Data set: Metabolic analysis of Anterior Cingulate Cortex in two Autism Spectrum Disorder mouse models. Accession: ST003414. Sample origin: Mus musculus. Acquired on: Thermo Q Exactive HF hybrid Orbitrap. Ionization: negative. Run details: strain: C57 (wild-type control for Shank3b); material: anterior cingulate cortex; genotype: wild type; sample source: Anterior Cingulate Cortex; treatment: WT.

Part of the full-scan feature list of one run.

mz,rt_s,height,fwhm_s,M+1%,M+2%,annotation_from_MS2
218.0318,736,7.6e6,12,-,-,
158.9396,736,5.3e6,11,-,-,
132.9240,736,2.8e6,9,-,-,
174.9517,736,1.8e6,29,-,-,
232.0474,736,1.7e6,12,-,-,
230.9393,741,1.3e6,116,-,-,
417.2296,756,2.6e6,4,26,4,
262.0388,760,3.1e6,214,-,-,
263.0351,760,2.1e6,207,-,-,
204.9429,760,2.0e6,120,-,-,
473.2190,761,2.6e7,4,28,6,
217.8545,761,1.6e6,119,-,-,
171.1396,763,1.0e7,3,10,-,
216.8543,763,7.3e6,125,-,-,
179.1083,764,2.7e6,8,12,-,
279.1973,767,1.2e7,4,16,2,
235.1709,768,5.0e6,5,16,1,
257.1765,768,2.5e6,4,14,-,
313.2394,772,6.7e6,4,19,2,C18H33O4-
335.2236,773,1.4e6,5,21,-,
277.1452,778,1.3e6,3,16,-,C16H21O4-
282.2082,779,2.4e6,16,-,-,
269.2130,779,4.4e6,4,17,2,C16H29O3-
315.2549,781,2.6e6,3,20,2,
313.0794,789,1.3e6,4,-,-,
271.2286,790,2.2e6,5,16,-,
269.2129,792,1.7e6,4,17,-,
306.0460,792,1.6e6,119,-,-,
315.2549,792,3.8e6,3,19,2,
185.1552,793,5.4e6,3,10,-,
293.2131,794,1.4e6,4,23,-,
233.1553,796,3.6e6,5,14,-,
269.2129,798,2.2e6,4,18,-,C16H29O3-
241.1816,798,1.5e6,4,15,-,C14H25O3-
317.2131,799,2.7e6,4,22,2,
341.2131,800,1.4e6,4,25,-,C22H29O3-
100.9340,800,2.1e6,10,-,-,
261.0424,800,2.0e6,211,-,-,
220.0274,800,1.5e6,230,-,-,
295.2286,800,7.9e6,4,19,2,
243.1971,803,1.6e6,4,15,-,
269.2129,806,2.6e6,4,20,-,
317.2130,808,1.3e6,6,21,-,
160.9361,811,8.7e6,10,-,-,
343.2287,811,3.3e6,10,24,-,
319.2284,814,5.3e7,4,22,3,FA 20:4;O; C20H32O3 [M-H]-
283.2286,814,1.5e6,4,16,-,
301.2180,814,1.4e6,4,23,-,
271.2284,815,1.6e6,4,17,-,
250.1455,815,1.2e7,4,14,1,
295.2286,816,8.0e6,5,18,2,C18H31O3-
269.2128,816,4.3e6,4,17,-,
134.8952,816,3.3e6,261,-,-,
356.2815,817,3.3e6,7,-,-,
265.1485,817,6.9e7,4,12,4,
365.0739,817,8.4e6,4,20,5,
249.1865,818,2.1e6,6,20,-,C16H25O2-
397.0791,818,1.6e6,5,24,-,
199.1709,819,8.8e7,3,12,1,
297.1537,819,1.2e7,5,17,5,
243.1971,819,2.3e6,3,17,-,
237.1866,820,1.5e6,4,15,-,
297.2441,821,1.4e7,5,19,2,
354.2657,822,1.4e6,6,26,-,
294.2445,822,1.3e6,7,20,-,
271.2285,823,2.5e6,4,17,-,
343.2286,824,1.3e6,5,25,-,
160.9360,825,8.5e6,22,-,-,
269.2129,826,8.1e6,4,17,1,
317.2130,830,2.5e6,3,21,-,
319.2286,830,4.5e6,4,22,2,C20H31O3-
309.1748,833,3.5e7,4,15,2,
225.1866,833,5.6e6,8,13,-,
271.2285,833,5.1e6,4,17,-,
409.1004,833,3.3e6,5,22,-,
249.1865,834,2.4e6,5,16,-,
205.1603,834,8.2e6,5,16,-,
299.2598,834,4.4e6,4,21,-,
311.1692,836,7.5e7,5,19,4,
411.0949,836,1.0e7,5,27,5,
500.2350,838,4.1e6,4,30,-,
343.2286,838,1.7e6,4,25,-,
297.2442,839,1.3e7,4,21,2,C18H33O3-
160.9360,839,7.8e6,10,-,-,
353.2011,840,2.7e7,4,17,4,
213.1866,840,1.1e7,4,14,-,
275.1692,840,4.3e6,5,15,5,
453.1268,840,2.1e6,4,29,-,
269.2129,841,1.4e7,4,16,1,C16H29O3-
275.2021,842,2.3e6,6,19,-,
295.2286,842,5.4e6,6,18,-,
841.5819,842,2.0e6,54,-,-,
323.1720,842,1.4e6,17,-,-,
397.2273,843,1.7e7,5,20,3,
666.0618,843,2.2e6,7,49,15,
497.1542,843,1.6e6,6,-,-,
271.2285,844,7.7e6,5,18,-,C16H31O3-
840.5785,845,3.8e6,54,-,-,
441.2538,846,9.8e6,4,23,4,
160.9360,848,6.8e6,5,-,-,
485.2802,848,5.4e6,5,23,-,
251.2021,848,3.3e6,5,15,-,
529.3063,849,2.8e6,5,27,-,C24H49O10S-
573.3327,850,1.7e6,5,31,-,
385.3078,852,4.8e6,6,22,4,
325.1848,853,1.1e8,6,20,4,C18H29O3S-
425.1106,853,1.7e7,6,28,5,
295.2284,853,1.2e7,5,19,-,
239.2022,853,6.5e6,6,17,-,
299.2023,853,2.5e6,5,23,-,
293.1799,854,4.1e7,5,15,4,C14H29O4S-
393.1053,854,4.4e6,5,26,-,
223.0289,854,1.7e6,6,-,-,
434.2380,854,2.3e6,4,31,-,
297.2441,855,8.2e6,6,19,-,
341.1798,855,1.5e6,5,18,-,
568.2687,856,1.0e8,5,31,7,
410.2378,856,3.0e7,4,25,4,
619.2901,856,2.9e7,5,32,8,
271.2284,856,1.5e7,5,17,-,
685.2093,856,4.7e6,6,50,12,
510.1632,856,4.5e6,4,33,8,
684.2107,856,2.6e6,5,-,-,
590.2514,856,1.9e6,5,34,-,
555.2739,857,1.2e7,5,29,6,
227.2020,858,1.9e8,5,15,1,
325.2179,858,5.9e6,6,24,-,
549.4024,858,3.4e6,5,43,10,
544.2692,858,3.0e6,6,32,-,
301.2179,859,2.4e7,5,21,2,C20H29O2-
531.2740,859,5.1e6,5,30,7,
411.3238,860,3.2e6,6,24,-,C23H43N2O4-
383.2208,860,1.2e6,46,-,-,
277.2179,861,2.7e7,6,18,2,
219.1759,861,1.2e7,7,15,-,
360.2551,861,1.4e6,5,23,-,
343.1409,864,2.0e6,34,25,-,
265.2178,864,1.5e6,6,20,-,
552.3319,865,3.3e6,6,27,-,
297.2441,866,2.0e7,5,19,2,
524.2790,866,1.2e8,6,31,6,
337.2061,866,2.1e7,5,16,-,
437.1316,866,2.2e6,5,31,-,
1049.5670,866,2.0e6,4,69,21,
299.2598,866,2.0e6,4,21,-,
624.2051,866,1.5e6,6,37,-,
131.0703,866,1.3e6,6,-,-,
253.2178,867,3.6e8,5,18,1,
339.2005,867,1.1e8,5,20,4,
439.1262,867,1.3e7,5,29,6,
399.1704,867,7.7e6,13,23,11,
575.4181,867,6.7e6,5,40,11,
772.5308,867,2.0e6,23,-,-,C45H76NO7P [M-H]-
864.4881,867,1.7e6,4,49,14,
342.2656,867,1.6e6,5,26,-,
335.2209,867,1.4e6,5,16,-,
459.1919,868,3.3e6,13,33,-,
500.2794,869,4.9e7,5,29,5,
571.2901,869,1.8e7,5,29,5,
307.2286,869,6.4e6,4,21,-,
362.2378,869,3.8e6,5,21,-,
301.2180,869,1.4e6,4,-,-,
626.3479,870,1.5e7,5,35,8,
327.3470,870,5.0e6,5,26,-,
355.1952,870,1.4e6,5,-,-,C19H31O4S-
894.5678,870,3.3e6,5,58,-,
722.5150,870,2.3e6,16,-,-,C41H74NO7P [M-H]-
271.2285,870,1.7e6,14,-,-,C16H31O3-
476.2791,870,1.6e6,5,-,-,LPE 18:2; C23H44NO7P [M-H]-
727.4118,870,1.4e6,4,40,-,
433.2581,871,1.1e7,5,27,-,
432.2620,871,6.2e6,5,-,-,
409.2366,871,4.7e6,5,21,-,
483.2738,871,4.1e6,5,27,-,
503.1958,871,2.1e6,5,-,-,
522.2847,871,2.0e6,5,-,-,
496.2694,871,1.6e6,4,-,-,
1040.6336,871,1.4e6,3,66,-,
281.2286,871,1.3e6,4,-,-,
327.2330,872,2.4e9,4,24,3,C22H31O2-
649.4343,872,4.9e7,4,49,14,
655.4750,872,2.7e7,4,46,12,
283.2437,872,2.5e7,4,24,2,C21H31-
602.3477,872,1.2e7,4,30,9,
381.2323,872,1.1e7,4,21,-,
427.1590,872,8.1e6,5,37,-,
663.4498,872,7.1e6,4,39,15,
870.5681,872,5.5e6,4,73,16,
677.4572,872,5.2e6,4,47,-,
693.4418,872,3.8e6,4,65,16,
504.1948,872,1.7e6,5,49,-,
570.2850,872,1.6e6,4,-,-,
229.1965,872,1.6e6,4,-,-,
875.6462,872,1.5e6,5,68,-,
302.2882,872,1.5e6,4,-,-,
707.4575,872,1.3e6,4,-,-,
631.4749,873,1.5e7,4,47,15,
653.4582,873,4.4e6,3,-,-,
241.2178,874,3.0e7,4,16,-,
485.2837,874,2.1e7,4,36,7,
297.2446,874,4.8e6,5,-,-,C18H33O3-
846.5680,874,3.9e6,4,54,-,
786.5314,874,1.3e6,23,56,-,PS 36:2; C42H78NO10P [M-H]-
408.2616,875,5.2e6,6,-,-,
724.4165,875,1.6e6,5,-,-,
683.4583,875,1.6e6,5,-,-,
578.3480,875,1.4e6,4,-,-,
725.4158,875,1.3e6,5,-,-,
303.2329,876,4.6e9,5,22,2,
607.4746,876,4.1e7,5,45,9,
629.4572,876,1.2e7,5,43,-,
639.4498,876,1.0e7,6,48,17,
403.1592,876,9.1e6,5,28,-,
425.2588,876,7.2e6,6,18,-,
259.2434,876,6.0e6,5,26,-,
388.2538,876,5.1e6,5,26,-,
305.0758,876,5.0e6,4,-,-,
301.4086,876,4.9e6,5,-,-,
968.6348,876,3.6e6,4,65,34,
479.1954,876,2.3e6,5,-,-,
480.1942,876,2.0e6,6,-,-,
717.4270,876,1.8e6,5,61,-,
437.2518,876,1.5e6,4,-,-,
436.2545,876,1.4e6,4,-,-,
822.5683,876,1.3e6,5,-,-,
625.4339,876,1.0e8,5,44,15,
597.3059,876,1.2e7,4,32,-,LPI 18:1; C27H51O12P [M-H]-
409.2581,876,1.1e7,7,25,-,
385.2365,876,6.2e6,6,22,-,
669.4417,876,4.8e6,7,51,18,
304.8385,876,3.6e6,5,-,-,
301.6399,876,3.5e6,5,-,-,
851.6474,876,3.0e6,5,50,23,
302.2935,876,2.4e6,7,-,-,
223.0291,876,1.7e6,4,-,-,
929.6241,876,1.7e6,5,43,-,
299.2591,877,2.6e6,4,-,-,
668.4452,877,1.8e6,5,-,-,
798.5680,878,3.0e6,3,-,-,
605.4565,878,1.6e6,3,-,-,
834.5316,878,1.5e6,56,-,-,PS 40:6; C46H78NO10P [M-H]-
279.2334,878,7.0e8,4,20,2,
601.4340,878,2.5e7,4,45,13,
469.2853,878,4.3e6,5,30,-,
615.4494,878,3.2e6,3,40,-,
361.2367,878,2.1e6,4,-,-,
385.2576,878,2.0e6,4,-,-,
774.5686,878,1.4e6,3,-,-,
645.4410,878,1.3e6,2,-,-,
522.2847,879,9.3e6,5,26,-,
509.2896,879,8.5e6,5,28,5,
513.3115,879,2.1e6,4,27,-,
419.2280,879,1.7e6,13,27,-,
305.2493,880,8.1e6,4,26,-,
100.9340,880,3.9e6,82,-,-,
301.2181,880,3.7e6,6,21,-,
489.2789,880,1.6e6,4,-,-,
381.2141,881,1.5e8,8,24,6,
321.1930,881,4.1e7,8,18,6,
413.1861,881,3.4e6,27,26,-,
365.2000,881,3.1e6,8,22,86,
421.1186,881,2.9e6,35,29,-,
393.2314,881,2.6e6,12,23,-,
427.2017,881,2.1e6,7,27,17,
115.9211,882,3.5e7,250,-,-,
335.2087,882,2.0e7,10,18,7,
452.2794,882,1.4e7,6,22,4,LPE 16:0; C21H44NO7P [M-H]-
379.2156,882,4.0e6,8,23,-,
572.3006,882,2.3e6,6,37,-,C28H47NO9P-
589.4338,882,2.1e6,5,40,-,
123.0124,882,2.0e6,9,-,-,
461.2920,882,1.7e6,6,30,-,
329.2492,883,5.6e7,5,24,3,
267.2336,883,4.7e7,5,17,2,
321.2100,883,7.5e6,5,17,-,
866.5939,883,4.5e6,11,53,17,PC 38:5; C46H82NO8P [M+CH3COO]-
651.4501,883,2.0e6,5,40,-,
670.3960,883,2.0e6,5,31,-,
278.2494,883,2.0e6,6,-,-,
113.9266,883,1.4e6,241,-,-,
473.2838,884,9.0e6,5,29,5,C28H42O4P-
684.4112,884,1.7e6,6,-,-,
816.5785,885,2.7e6,19,48,-,PC 34:2; C42H80NO8P [M+CH3COO]-
580.3633,887,6.7e6,5,28,-,C28H55NO9P-
409.2362,887,3.4e6,5,24,-,
299.2600,887,2.8e6,5,24,-,
570.3422,887,1.9e6,5,25,-,
554.3472,888,9.2e7,5,30,5,
480.3112,888,7.3e6,5,29,-,C23H47NO7P-
577.4338,888,4.4e6,7,40,10,
800.5825,888,1.9e6,5,51,-,
540.3318,888,1.7e6,5,23,-,
626.2784,888,1.5e6,6,-,-,
305.2492,889,1.5e8,6,21,2,C20H34O2 [M-H]-
750.5676,889,2.4e7,5,47,13,
255.1572,889,2.3e7,5,19,-,
361.2579,889,6.7e6,7,16,-,
253.8237,889,1.9e6,6,-,-,
478.2951,890,1.6e7,5,29,-,
337.2368,890,5.5e6,7,24,-,
253.8201,890,3.1e6,6,-,-,
256.6571,890,3.1e6,4,-,-,
360.2614,890,2.8e6,7,-,-,
256.4720,890,2.5e6,5,-,-,
355.1595,890,1.6e6,4,-,-,
255.2329,890,2.7e9,6,17,1,
591.4496,890,2.0e7,6,43,15,
511.4743,890,1.1e7,4,33,7,
317.2509,890,7.7e6,5,21,9,
533.4564,890,4.9e6,5,35,9,
543.4634,890,3.2e6,6,42,-,
803.6468,890,3.0e6,5,62,32,
256.1596,890,2.9e6,6,-,-,
254.0029,890,2.5e6,5,-,-,
432.1940,890,1.8e6,7,-,-,
649.4736,890,1.5e6,5,42,-,
824.6351,890,1.3e6,4,70,-,
431.1961,891,2.2e6,8,-,-,
316.2554,891,1.6e6,6,-,-,
528.3107,891,6.4e6,4,27,-,
917.4814,892,3.2e6,34,109,-,
256.1667,892,1.7e6,5,-,-,
776.5835,893,2.4e6,6,55,-,
436.2842,894,2.6e6,5,29,-,C21H43NO6P-
435.2529,894,1.9e6,5,-,-,
580.3632,895,3.7e7,5,30,6,C28H55NO9P-
355.2649,895,1.0e7,4,28,-,
365.2376,895,2.4e6,5,-,-,
506.3263,895,2.2e6,5,38,-,
281.1672,896,2.0e7,6,20,-,
802.5992,896,1.3e7,5,51,13,
569.4794,896,3.5e6,4,31,-,
617.4652,897,2.7e7,5,43,13,
387.2733,897,7.4e6,6,23,-,
363.2526,897,6.3e6,7,19,-,
585.4877,897,6.2e6,5,38,10,C36H66NaO4-
386.2772,897,3.9e6,6,-,-,
829.6624,897,3.4e6,5,69,32,
603.4496,897,2.3e6,5,42,-,
907.6393,897,2.0e6,5,52,-,
282.8906,897,2.0e6,5,-,-,
279.6208,897,1.7e6,6,-,-,
397.2259,897,1.7e6,13,-,-,
675.4896,897,1.6e6,5,51,-,
902.6820,897,1.6e6,4,60,31,
281.2485,898,3.0e9,5,20,2,
563.5055,898,2.1e7,4,43,9,
343.2667,898,5.2e6,6,19,13,
457.2117,898,2.1e6,7,-,-,
335.2571,898,1.6e6,7,-,-,
599.3217,898,1.4e7,6,34,9,LPI 18:0; C27H53O12P [M-H]-
640.3486,898,3.4e6,7,34,-,
279.8258,898,3.0e6,5,-,-,
282.6821,898,3.0e6,6,-,-,
458.2098,898,1.9e6,7,41,-,
282.9010,898,1.9e6,6,-,-,
279.6109,898,1.9e6,7,-,-,
302.2935,898,1.8e6,7,-,-,
282.8945,899,2.6e6,5,-,-,
279.6169,899,2.5e6,5,-,-,
381.1744,899,5.7e6,4,27,-,
415.2654,899,1.5e6,4,-,-,
395.2298,899,2.4e7,26,24,-,C18H35O9-
389.2917,899,3.3e6,5,25,-,
263.0349,899,1.5e6,9,-,-,
455.1928,899,1.2e6,4,-,-,
331.2648,900,2.1e8,5,24,3,C22H35O2-
218.0316,900,4.7e6,6,-,-,
116.9213,900,3.8e6,43,7,7,
219.0278,900,3.4e6,5,-,-,
431.1902,900,2.7e6,3,35,-,
429.1961,900,2.3e6,4,-,-,
262.0388,900,2.0e6,9,-,-,
217.0351,900,2.0e6,6,-,-,
220.0274,900,1.7e6,9,-,-,
158.9393,900,1.6e6,6,-,-,
261.0418,900,1.5e6,6,-,-,
221.0234,900,1.5e6,7,-,-,
435.1339,900,1.4e6,5,46,-,
132.9239,900,1.3e6,36,-,-,
524.3004,901,9.4e6,7,28,5,LPS 18:0; C24H48NO9P [M-H]-
280.2652,901,8.2e6,6,-,-,
462.3004,901,2.2e6,5,26,-,C23H46NO6P [M-H]-
409.2638,901,2.1e6,5,22,-,
200.8592,901,1.9e6,6,-,-,
453.2542,902,1.9e6,46,-,-,
471.2103,903,1.3e6,9,34,25,
269.2493,905,2.1e7,8,17,1,
347.2436,905,1.4e6,16,17,-,
748.5308,906,1.9e6,15,49,15,C43H76NO7P [M-H]-
307.2649,907,3.7e7,6,23,3,
342.2479,908,1.5e6,6,20,-,
159.9396,910,1.4e6,59,-,-,
480.3106,911,1.1e7,5,26,4,
357.2807,911,2.7e6,7,25,4,
295.2649,913,7.2e6,9,19,2,
160.9360,913,4.9e6,58,-,-,
216.8543,913,1.8e6,21,-,-,
343.1410,914,2.4e6,11,25,5,
243.2154,916,2.1e6,17,17,-,
